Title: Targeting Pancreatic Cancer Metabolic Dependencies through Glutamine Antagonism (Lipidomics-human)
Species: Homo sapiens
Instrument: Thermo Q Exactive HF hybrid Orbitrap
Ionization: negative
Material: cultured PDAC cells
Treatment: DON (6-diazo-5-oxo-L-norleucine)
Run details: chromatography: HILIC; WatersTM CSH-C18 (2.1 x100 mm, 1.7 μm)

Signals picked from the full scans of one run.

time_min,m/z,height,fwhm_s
0.68,131.035,6.1e5,44
0.68,91.029,5.7e5,54
0.68,110.035,3.2e5,35
0.68,106.060,2.2e5,15
0.68,186.078,2.2e5,50
0.68,147.066,1.7e5,16
0.85,159.067,1.5e5,23
0.92,148.051,1.7e5,29
1.12,106.020,1.4e5,23
1.21,172.957,2.1e5,93
1.74,162.959,1.5e5,38
2.37,773.531,5.2e5,18
2.37,885.546,2.9e5,25
2.37,863.562,2.6e5,27
2.37,745.500,2.4e5,20
2.37,788.542,1.6e5,30
2.40,861.547,4.0e5,24
2.40,747.516,3.0e5,20
2.40,106.060,2.4e5,9
2.40,325.081,2.2e5,7
2.40,339.089,1.4e5,7
2.40,106.021,1.4e5,7
2.43,835.531,3.8e5,19
2.43,760.511,2.9e5,28
2.43,833.515,2.2e5,20
2.43,157.051,1.8e5,9
2.43,501.313,1.5e5,16
2.46,325.287,4.2e5,14
2.46,485.281,2.8e5,16
2.46,339.310,2.3e5,14
2.46,883.530,1.4e5,20
2.49,339.199,2.5e7,19
2.49,536.503,8.3e5,15
2.49,646.612,2.8e5,22
2.49,353.212,2.7e5,14
2.49,778.557,2.3e5,27
2.49,742.536,2.2e5,30
2.49,77.730,2.1e5,20
2.49,644.597,2.1e5,18
2.49,534.488,1.9e5,17
2.49,367.230,1.5e5,15
2.52,325.184,5.0e7,17
2.52,311.168,4.6e7,18
2.52,339.231,1.7e6,15
2.52,183.011,7.9e5,17
2.52,255.158,7.0e5,9
2.52,792.536,6.9e5,27
2.52,820.568,6.2e5,22
2.52,818.552,4.8e5,27
2.52,283.178,3.7e5,9
2.52,269.248,3.6e5,19
2.52,846.583,3.5e5,25
2.52,336.326,3.5e5,19
2.52,121.495,3.2e5,7
2.52,265.147,3.0e5,15
2.52,77.754,2.8e5,11
2.52,283.348,2.4e5,14
2.52,714.505,2.3e5,29
2.52,697.288,2.2e5,18
2.52,309.279,2.0e5,13
2.52,337.183,2.0e5,17
2.52,239.164,1.7e5,17
2.52,766.519,1.7e5,30
2.52,114.935,1.6e5,29
2.52,165.978,1.6e5,11
2.52,106.020,1.5e5,24
2.52,121.516,1.5e5,13
2.56,283.264,2.7e7,19
2.56,297.152,1.4e7,17
2.56,281.248,8.1e6,20
2.56,255.304,4.8e5,13
2.56,323.168,3.6e5,15
2.56,295.136,2.5e5,13
2.56,301.253,2.4e5,17
2.56,121.495,2.4e5,8
2.56,77.719,1.6e5,8
2.56,790.521,1.6e5,25
2.56,806.589,1.6e5,24
2.56,764.503,1.6e5,25
2.58,106.040,2.2e7,9
2.58,107.035,6.1e6,16
2.58,279.232,5.6e6,18
2.58,132.055,1.7e6,7
2.58,145.051,1.3e6,7
2.58,91.029,8.0e5,7
2.58,131.035,8.0e5,7
2.58,121.051,7.8e5,7
2.58,120.055,5.8e5,7
2.58,130.040,5.3e5,7
2.58,171.066,4.6e5,7
2.58,163.062,4.4e5,7
2.58,133.050,4.2e5,7
2.58,90.008,4.1e5,13
2.58,118.040,4.0e5,7
2.58,157.051,3.7e5,7
2.58,186.077,3.6e5,5
2.58,277.216,3.5e5,18
2.58,105.044,3.4e5,11
2.58,134.035,3.1e5,9
2.58,159.066,2.8e5,7
